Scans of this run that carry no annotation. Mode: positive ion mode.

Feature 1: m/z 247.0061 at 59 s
STRONG	187.0010; 186.9262; 171.9053; 168.9902; 168.9173; 159.0067; 153.8935; 143.9823; 143.0124; 124.9983
MEDIUM	204.9441; 189.9153; 185.0049; 157.0095; 140.9993; 126.9262; 105.0355; 90.9028

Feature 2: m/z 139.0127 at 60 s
STRONG	97.0071; 78.9960
MEDIUM	122.9669; 79.0186
WEAK	120.9904; 118.0147; 109.0105; 108.9855; 106.0125; 104.9970; 104.9614; 95.0098; 91.9212; 90.9813; 88.9934; 87.9955; 86.0059; 78.0149

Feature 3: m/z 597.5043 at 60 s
STRONG	528.4976; 519.4939; 154.9897
MEDIUM	566.9086; 565.9369; 541.0051; 537.5056; 528.9980; 451.4899; 400.9789; 395.4676; 388.9336; 358.9280; 320.8912; 185.9536; 170.9592; 136.9728
WEAK	520.6680

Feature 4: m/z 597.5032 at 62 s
STRONG	528.9909; 528.4972; 519.5040
MEDIUM	565.9630; 558.4999; 519.9955; 519.3923; 507.5028; 451.4938; 442.9919; 433.9482; 395.4751; 172.9937; 170.9573; 168.9749; 154.9851; 100.0765; 95.0107

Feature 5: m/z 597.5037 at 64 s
STRONG	545.9523; 537.5154; 529.5052; 528.9933; 528.4957; 519.9956; 519.4896
MEDIUM	545.4943; 519.7415; 519.6298; 507.4956; 498.4966; 395.4712; 364.8812; 359.9431; 265.9394; 170.9596; 105.0324

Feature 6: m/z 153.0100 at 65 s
STRONG	140.9789; 97.0073; 78.9960
MEDIUM	150.9606; 141.0179; 138.9985; 132.0148; 125.0027; 123.0079; 122.9675; 118.0150; 111.0250; 109.0118; 106.9727; 104.9944; 90.9802; 88.9923; 79.0213

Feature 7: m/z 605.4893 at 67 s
STRONG	545.4883; 170.9588; 155.9344; 152.9467
MEDIUM	575.4944; 566.4885; 565.9691; 546.4861; 545.9914; 299.9267; 247.9335; 188.9677; 173.9426; 154.9506; 137.9224; 95.0096
WEAK	453.9491; 123.9917

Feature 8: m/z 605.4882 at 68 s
STRONG	575.4912; 545.4881; 170.9587; 152.9481
MEDIUM	565.9612; 546.4854; 545.9850; 321.9294; 247.9312; 188.9666; 185.9626; 173.9451; 171.9562; 170.9343; 168.9597; 155.9327; 153.9497; 137.9255

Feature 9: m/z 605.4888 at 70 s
STRONG	575.4913; 545.9943; 545.4887; 188.9684; 170.9561; 155.9342; 152.9478
MEDIUM	565.9676; 546.4921; 545.9525; 536.4801; 527.4796; 321.9336; 247.9299; 246.9279; 173.9432; 168.9630; 137.9216

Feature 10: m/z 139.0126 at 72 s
STRONG	97.0080; 78.9967
MEDIUM	124.9729; 123.9791; 122.9678; 104.9604; 99.0022; 95.9977
WEAK	125.9734; 120.9896; 115.0192; 108.9939; 100.9971; 100.0076; 95.0105; 93.9863; 88.0176; 83.9816

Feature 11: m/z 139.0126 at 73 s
STRONG	97.0076; 78.9951
MEDIUM	115.0169; 109.0090; 105.9660; 104.9583; 88.9919; 79.0224
WEAK	126.9582; 124.9666; 111.9972; 108.9890; 104.9905; 103.9913; 99.0118; 95.0105; 90.9812; 80.9916

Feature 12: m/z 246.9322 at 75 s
STRONG	187.0022; 186.9275; 171.9021; 168.9909; 168.9190; 159.0060; 143.9829; 143.0132; 125.0010
MEDIUM	204.9389; 189.9145; 185.0051; 168.9548; 153.8944; 140.9972; 111.9956; 99.0025; 90.9009

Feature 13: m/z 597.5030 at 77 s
STRONG	528.4987; 519.4936
MEDIUM	565.9370; 538.0074; 537.5007; 529.4981; 529.0077; 528.9432; 520.4810; 507.5007; 498.5056; 451.4890; 440.8975; 349.9816; 329.9749; 282.9672; 170.9533; 154.9855

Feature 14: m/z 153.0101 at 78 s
STRONG	141.0152; 97.0069; 78.9954
MEDIUM	141.9885; 140.9783; 132.0150; 124.9852; 123.9744; 123.0101; 122.9648; 118.0162; 110.0182; 109.0112; 106.9744; 104.9956; 101.0120; 88.9924; 79.0206

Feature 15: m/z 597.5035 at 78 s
STRONG	545.9561; 528.4962; 519.4944
MEDIUM	565.9880; 538.0011; 537.4971; 529.4962; 528.9963; 519.9982; 519.9459; 507.5055; 498.9984; 451.4924; 250.9112; 247.9321; 170.9552; 154.9858; 95.0094

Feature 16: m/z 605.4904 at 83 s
STRONG	545.4865; 170.9579; 152.9473
MEDIUM	575.9868; 575.4924; 546.4842; 544.9882; 527.4822; 489.4843; 256.9669; 245.9328; 188.9690; 168.9627; 155.9342; 150.9495
WEAK	565.9562; 247.9366; 173.9390

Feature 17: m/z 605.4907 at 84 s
STRONG	545.9840; 545.4877; 171.9575; 170.9571; 152.9454
MEDIUM	575.4913; 574.5132; 566.9836; 566.4871; 565.9589; 321.9268; 256.9733; 247.9299; 188.9673; 173.9447; 168.9615; 155.9352; 153.9462

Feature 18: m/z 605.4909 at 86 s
STRONG	545.4919; 188.9683; 170.9573; 152.9464
MEDIUM	566.4836; 565.9655; 546.4866; 545.3836; 536.4756; 527.4841; 453.9504; 319.9356; 250.9152; 173.9432; 168.9603; 155.9345; 153.9469; 123.9910

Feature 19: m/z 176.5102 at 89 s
STRONG	116.0056; 104.0142; 95.0090; 86.0031
MEDIUM	146.0079; 125.0109; 107.0011; 96.0007; 86.9932
WEAK	137.0014; 118.9923; 117.0011; 108.9944; 105.0104; 97.0012; 87.9928; 77.9875; 76.9984

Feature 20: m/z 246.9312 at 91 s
STRONG	187.0018; 186.9285; 171.9033; 168.9912; 159.0060; 143.9817; 143.0122
MEDIUM	204.9416; 189.9139; 171.9762; 168.9162; 153.8944; 140.9967; 109.9752; 108.9138; 97.0060; 90.9028; 79.0224

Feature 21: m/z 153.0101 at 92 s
STRONG	141.0146; 104.9948; 101.0140; 97.0075; 78.9958
MEDIUM	141.9885; 140.9790; 138.9992; 132.0152; 123.0075; 122.9725; 118.0191; 110.0187; 109.0131; 108.9897; 90.9782; 88.9925
WEAK	100.0027

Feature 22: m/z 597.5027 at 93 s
STRONG	537.4954; 528.9943; 528.4950; 519.4874
MEDIUM	565.9713; 563.9714; 545.9468; 529.5073; 529.0380; 507.4933; 481.4936; 463.4964; 451.4918; 395.4756; 342.9334; 247.9302; 172.9898; 154.9838

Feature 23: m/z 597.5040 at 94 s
STRONG	529.0000; 528.4968; 519.4983
MEDIUM	565.9675; 545.9476; 537.4914; 529.5037; 519.9995; 498.4926; 472.4787; 451.4841; 247.9305; 170.9570; 154.9863; 136.9777
WEAK	549.0012; 440.8079; 250.9172

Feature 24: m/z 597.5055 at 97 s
STRONG	537.4996; 529.4990; 528.4951; 519.4972
MEDIUM	565.9612; 545.9703; 530.4706; 529.0202; 528.9880; 528.9526; 528.4072; 519.4431; 519.3671; 507.4993; 453.9561; 451.9871; 154.9850; 136.9737

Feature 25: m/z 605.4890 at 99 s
STRONG	575.4897; 545.4908; 188.9696; 170.9576; 152.9491
MEDIUM	566.4898; 565.9549; 546.4870; 545.9826; 544.4841; 536.4802; 527.4996; 454.9308; 433.9518; 247.9393; 245.9408; 175.9874; 155.9338

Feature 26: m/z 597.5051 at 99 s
STRONG	528.4984; 519.9870; 519.4880; 498.5015
MEDIUM	565.9721; 545.9625; 537.5060; 529.5046; 529.0002; 519.4539; 451.4968; 442.4838; 339.9109; 186.9907; 175.9922; 172.9964; 171.9635; 154.9862

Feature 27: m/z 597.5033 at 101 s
STRONG	528.4993; 519.4863
MEDIUM	566.9653; 566.8632; 565.9623; 537.5035; 529.0013; 528.6614; 507.5005; 480.5074; 442.4951; 433.9326; 433.4561; 395.4851; 326.3547; 259.9311; 247.9400; 154.9780

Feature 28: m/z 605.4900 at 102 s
STRONG	575.4973; 545.9840; 545.4874; 536.4796; 188.9702; 170.9579; 152.9474
MEDIUM	575.9942; 566.4871; 565.9553; 247.9333; 173.9418; 171.9566; 170.9088; 168.9618; 155.9350; 150.9545; 137.9221

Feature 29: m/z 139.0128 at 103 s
STRONG	97.0073; 78.9969
MEDIUM	122.9697; 119.0125; 109.0113; 104.0167; 96.0067; 88.9923
WEAK	126.9919; 124.9662; 123.9764; 123.0044; 115.0191; 104.9609; 102.0129; 92.0091; 90.9808; 79.0197

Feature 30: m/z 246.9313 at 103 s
STRONG	189.9156; 187.0019; 186.9288; 171.9048; 168.9910; 168.9166; 159.0065; 153.8918; 143.9829; 143.0112; 125.0043; 90.9029
MEDIUM	158.9503; 140.9961; 125.9742; 108.9148; 99.0035; 97.0063

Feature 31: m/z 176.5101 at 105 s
STRONG	116.0056; 104.0142; 95.0092; 86.0031
MEDIUM	146.0075; 125.0106; 107.0004; 95.9995; 86.9935; 76.9975
WEAK	137.0037; 118.0007; 116.9982; 105.0120; 97.0027; 77.9864

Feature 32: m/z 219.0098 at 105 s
STRONG	159.0075
MEDIUM	201.0010; 194.9935; 168.9433; 161.0040; 158.9591; 143.9817; 140.9971; 134.9536; 99.0025
WEAK	219.0096; 146.0593; 144.9933; 143.9276; 125.9732; 122.9868; 120.9801; 118.9417

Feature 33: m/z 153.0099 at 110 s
STRONG	140.9805; 97.0074; 78.9972
MEDIUM	141.9881; 141.0176; 138.9993; 123.0065; 122.9706; 118.0167; 110.0151; 109.0113; 108.9902; 104.9954; 101.0129; 90.9794; 88.9925
WEAK	106.9736; 104.9593

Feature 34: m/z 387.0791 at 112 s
STRONG	375.0657; 297.0272; 279.0643; 273.0295; 270.0590; 255.0169; 248.9690; 231.0203; 213.0100; 194.9991; 176.9897; 172.9952; 170.9550; 154.9827; 134.9937; 121.0282; 116.9859; 98.9750

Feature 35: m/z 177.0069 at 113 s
STRONG	116.0064; 104.0144; 96.0077; 95.0091; 86.0032
MEDIUM	147.0048; 126.0068; 125.0085; 118.0009; 117.0045; 108.9947; 105.0131; 97.0061; 91.0536; 86.9940; 77.9915; 76.9976
WEAK	87.9948

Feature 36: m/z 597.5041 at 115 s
STRONG	537.5068; 528.4982; 519.4958
MEDIUM	565.9600; 545.9645; 529.4937; 528.9937; 519.9932; 510.5368; 498.4950; 247.9350; 188.9645; 173.9433; 172.9985; 154.9873; 136.9746; 130.0520; 95.0060

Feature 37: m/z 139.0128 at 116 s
STRONG	97.0074; 78.9964
MEDIUM	123.9744; 122.9690; 109.0101; 105.9654; 104.9597; 101.9910; 95.0071; 79.0203
WEAK	127.9786; 111.9858; 100.9996; 95.9973; 89.1093; 88.9881; 88.0032; 80.9895

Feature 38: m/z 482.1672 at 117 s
STRONG	286.0924; 268.0836; 179.0712; 124.0389; 106.0281
MEDIUM	482.1629; 423.2503; 422.2465; 421.2407; 405.2199; 250.0733; 232.0593; 137.0562; 127.0402; 109.0645; 109.0294; 97.0289; 78.0323

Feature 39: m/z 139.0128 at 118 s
STRONG	97.0077; 78.9965
MEDIUM	122.9665; 115.0202; 101.9931; 99.0035; 94.9751; 88.9832
WEAK	124.9862; 109.9933; 106.9716; 105.0094; 100.9961; 96.0043; 93.9827; 90.9809; 87.9568; 79.0221

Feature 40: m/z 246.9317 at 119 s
STRONG	187.0032; 186.9290; 171.9057; 168.9907; 159.0061; 153.8933; 143.0104
MEDIUM	189.9140; 173.9015; 168.9171; 157.0148; 143.9829; 140.9922; 124.9987; 121.1027; 105.0351; 97.0069; 90.9046

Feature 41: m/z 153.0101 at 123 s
STRONG	141.0146; 140.9804; 123.0095; 97.0073; 78.9959
MEDIUM	141.9885; 138.9991; 127.0021; 122.9677; 118.0171; 110.0196; 109.0113; 108.9879; 104.9956; 101.0140; 90.9790; 88.9933; 79.0219

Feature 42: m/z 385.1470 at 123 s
STRONG	385.1507; 149.0963; 95.0846
MEDIUM	307.0684; 207.1340; 206.0883; 205.0841; 203.0529; 189.1279; 151.0771; 135.1186; 123.0812; 121.1028; 121.0672; 119.0850; 109.0648; 105.0438; 74.9273

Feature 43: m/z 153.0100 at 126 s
STRONG	141.0171; 110.0200; 109.0121; 97.0082; 78.9969
MEDIUM	141.9880; 140.9809; 140.9629; 132.0128; 123.0104; 122.9696; 120.9924; 118.0153; 104.9972; 101.0157; 92.0078; 90.9816; 79.0185

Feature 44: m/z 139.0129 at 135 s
STRONG	97.0079; 78.9948
MEDIUM	124.9610; 115.0169; 111.0240; 109.0118; 108.9922; 107.9434; 99.0030; 95.0089; 88.9921; 82.8996; 77.0187
WEAK	122.9643; 97.1321; 90.9774; 77.9623

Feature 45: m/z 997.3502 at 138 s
STRONG	311.1504; 293.1397; 167.1049; 149.0960
MEDIUM	481.1738; 309.1319; 150.1002; 147.0814; 121.1001; 93.0694
WEAK	922.0070; 463.1583; 329.1617; 312.1507; 168.1091; 153.0166; 127.0316; 109.0273

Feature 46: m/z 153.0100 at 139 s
STRONG	141.9884; 141.0151; 140.9792; 139.0023; 123.0083; 118.0147; 104.9938; 97.0075
MEDIUM	132.0188; 126.9987; 122.9697; 115.9856; 110.0205; 101.0139; 100.9938; 91.0025; 90.9789; 78.9962

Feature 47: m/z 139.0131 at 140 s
STRONG	97.0065; 96.0036; 88.9919; 78.9977
MEDIUM	124.9852; 123.9560; 122.9698; 119.0010; 111.0013; 109.0100; 108.9912; 105.9553; 104.9571; 95.0089; 92.9903; 88.9680; 87.9847; 86.9970

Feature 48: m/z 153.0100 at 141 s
STRONG	141.9876; 141.0162; 140.9792; 123.0085; 118.0167; 110.0185; 104.9939; 101.0109; 97.0067; 78.9969
MEDIUM	139.0014; 138.9484; 125.0205; 122.9675; 108.9868; 106.9916; 92.0065; 90.9789

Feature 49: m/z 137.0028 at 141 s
STRONG	116.0061; 104.0150; 95.9992; 95.0088; 86.9925; 86.0014
MEDIUM	125.0100; 118.9474; 77.9872; 76.9979
WEAK	108.0033; 107.0470; 101.9992; 100.9819; 97.0089; 93.0776; 81.9978; 71.0083

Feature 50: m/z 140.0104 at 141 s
STRONG	133.0027; 125.9740; 124.9659; 122.9831; 118.9935; 101.9949; 99.0003; 97.9962; 97.0067; 96.0061; 80.9914; 80.0220; 78.9951; 78.9820
MEDIUM	136.9120; 115.0199; 110.0073; 76.9631

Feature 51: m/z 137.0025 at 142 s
STRONG	104.0148; 95.9981; 95.0086; 86.9935; 86.0040; 77.9882
MEDIUM	125.0095; 116.0072; 105.0126; 87.9958; 78.9896
WEAK	111.0035; 109.9892; 103.9304; 102.9517; 78.0139; 73.9814; 70.9786

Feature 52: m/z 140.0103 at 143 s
STRONG	99.0056; 97.0085; 80.9963
MEDIUM	127.9508; 124.9955; 124.0724; 108.9653; 106.9543; 104.9581; 101.9909; 98.0406; 81.0321; 78.9923

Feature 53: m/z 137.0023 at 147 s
STRONG	104.0139; 95.9981; 95.0090; 86.9927; 86.0028
MEDIUM	125.0133; 116.0055; 102.9541; 77.9876
WEAK	120.9651; 109.9854; 103.9925; 100.0016; 99.0048; 96.9950; 95.9182; 95.0624; 84.0663

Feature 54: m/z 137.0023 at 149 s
STRONG	104.0150; 95.9978; 95.0094; 86.9925
MEDIUM	125.0079; 118.0003; 116.0073; 86.0042; 77.9871
WEAK	134.9205; 109.9847; 105.0027; 102.9534; 95.9768; 94.9891; 87.9949; 86.8875; 85.9081

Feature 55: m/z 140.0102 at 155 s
STRONG	125.0023; 124.9649; 119.0150; 109.0104; 99.0025; 97.0074; 88.9929; 86.8886; 81.0167
MEDIUM	134.9618; 125.9727; 117.0133; 115.0170; 109.9746; 90.9875; 80.9931; 79.0209; 78.9968

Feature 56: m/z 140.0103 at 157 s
STRONG	124.9657; 117.0799; 101.9949; 99.0045; 97.0074; 86.9925
MEDIUM	131.9980; 124.9986; 119.0160; 116.9956; 90.9839; 81.0096; 80.9902; 79.0211; 78.9966

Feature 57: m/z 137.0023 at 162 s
STRONG	104.0152; 95.9984; 95.0086; 86.9932
MEDIUM	116.0056; 108.0109; 97.0016; 86.0038; 80.0099; 77.9870; 76.9973
WEAK	125.0082; 107.9924; 106.9983; 102.9520; 92.9800; 87.9259; 78.9775

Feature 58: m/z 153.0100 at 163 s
STRONG	101.0138; 97.0073; 78.9962
MEDIUM	150.9620; 142.9925; 141.9883; 141.0169; 140.9806; 139.0018; 137.9306; 132.0153; 123.0084; 118.0164; 115.0180; 110.0204; 109.0100
WEAK	108.9885; 91.9794

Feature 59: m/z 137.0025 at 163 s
STRONG	104.0138; 95.9986; 95.0094; 86.9929; 86.0033; 77.9875
MEDIUM	125.0086; 116.0050; 97.0025; 87.9907; 76.9967
WEAK	120.9784; 118.9491; 109.9818; 107.9885; 94.9168; 92.8722; 88.9901

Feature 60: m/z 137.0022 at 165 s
STRONG	116.0047; 104.0146; 95.9983; 95.0078; 86.9935; 86.0028; 77.9875
MEDIUM	125.0111; 102.9541; 101.9949; 87.9969; 79.0208; 78.9909
WEAK	106.0467; 105.0117; 97.0051; 82.0174; 76.9941

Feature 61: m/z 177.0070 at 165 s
STRONG	104.0135; 96.0061; 95.0092; 86.0029
MEDIUM	126.0092; 125.0110; 118.0004; 117.0034; 116.0062; 108.9971; 105.0122; 97.0044; 86.9956; 77.9963; 76.9996
WEAK	146.0068; 107.0002; 87.9970

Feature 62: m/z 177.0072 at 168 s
STRONG	116.0061; 104.0146; 96.0072; 95.0088; 86.0030
MEDIUM	147.0050; 146.0069; 126.0104; 125.0103; 118.0002; 117.0032; 108.9948; 105.0121; 97.0039; 87.9966; 86.9973
WEAK	91.0542; 77.0004

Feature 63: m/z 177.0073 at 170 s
STRONG	117.0039; 116.0058; 104.0149; 96.0064; 95.0091; 86.0035
MEDIUM	147.0054; 146.0081; 126.0078; 125.0109; 118.0002; 108.9954; 105.0130; 97.0045; 87.9974; 86.9985; 78.9918; 76.9998

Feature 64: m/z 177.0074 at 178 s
STRONG	117.0031; 116.0061; 104.0143; 96.0070; 95.0088; 86.0026
MEDIUM	147.0054; 146.0073; 125.0107; 117.9999; 105.0125; 97.0036; 86.9948
WEAK	136.9991; 108.9965; 107.0017; 87.9969; 76.9981

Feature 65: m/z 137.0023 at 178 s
STRONG	104.0141; 95.9990; 95.0088; 86.9932; 86.0035
MEDIUM	116.0069; 107.0047; 97.0038; 87.9993; 87.9302; 77.9865
WEAK	125.0131; 120.9622; 108.9612; 105.0047; 95.9788; 90.0422; 78.9844

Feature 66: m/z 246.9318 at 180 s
STRONG	189.9166; 187.0022; 186.9284; 171.9046; 168.9169; 159.0071; 153.8969; 143.0128
MEDIUM	204.9386; 168.9929; 143.9836; 140.9957; 126.9245; 125.0015; 108.9129; 90.9033
WEAK	99.8704; 99.0037

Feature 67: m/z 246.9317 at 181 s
STRONG	187.0020; 186.9287; 171.9048; 168.9182; 159.0062; 153.8926; 90.9036
MEDIUM	204.9382; 189.9157; 168.9891; 143.9827; 143.0115; 140.9978; 125.0002; 108.9155
WEAK	187.9293; 126.9251; 125.9718

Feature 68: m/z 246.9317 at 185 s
STRONG	189.9144; 187.0027; 186.9269; 171.9045; 168.9162; 159.0073; 153.8937; 143.9823; 90.9049
MEDIUM	204.9406; 168.9931; 143.0120; 140.9963; 126.9220; 125.0042; 108.9128
WEAK	154.8970; 110.9101

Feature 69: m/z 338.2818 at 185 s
STRONG	338.2823; 226.1556
MEDIUM	228.1958; 215.9821; 199.9700; 154.1348; 142.0888; 137.9736; 125.1064; 119.9632; 116.0692; 101.9497
WEAK	321.0789; 166.1339; 155.9800; 130.0845; 117.0725; 74.0593

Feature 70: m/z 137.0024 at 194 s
STRONG	104.0136; 95.9979; 95.0092; 86.9927; 77.9878
MEDIUM	116.0064; 102.9530; 86.0018
WEAK	120.9640; 118.9491; 116.9975; 107.0021; 97.0010; 87.9984; 87.9276; 84.9346; 78.9582; 76.9977

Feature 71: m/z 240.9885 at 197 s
STRONG	180.9850; 102.9721; 84.9586
MEDIUM	198.9918; 171.0005; 162.9785; 149.0482; 138.9912; 121.9892; 120.9794; 76.9975
WEAK	166.9716; 165.8804; 165.1239; 151.9531; 137.9689; 124.0098; 71.9481

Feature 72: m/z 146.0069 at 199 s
STRONG	136.9189; 135.9215; 134.9196; 125.0130; 116.9084; 116.0058; 109.9866; 104.0153; 100.9444; 96.0006; 95.0082; 90.9482; 86.9929; 86.0051; 72.9362
MEDIUM	105.0054; 88.9615; 79.0195

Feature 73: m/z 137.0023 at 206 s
STRONG	104.0145; 95.9988; 95.0091; 86.9923; 86.0032
MEDIUM	125.0115; 116.0056; 97.0047; 87.9973; 78.0090; 77.9874
WEAK	108.0096; 107.0014; 91.9808; 88.9967; 87.9294; 79.0206; 76.9991

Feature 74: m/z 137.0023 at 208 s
STRONG	116.0048; 104.0138; 95.9974; 95.0095; 86.9929; 86.0029; 77.9868
MEDIUM	125.0105; 107.0024; 102.9546; 96.9938; 92.8729; 87.9918; 87.9264; 80.0090; 76.9951; 74.0138
WEAK	94.9744

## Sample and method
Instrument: Maxis II HD Bruker q-TOF
Run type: standard
Dataset: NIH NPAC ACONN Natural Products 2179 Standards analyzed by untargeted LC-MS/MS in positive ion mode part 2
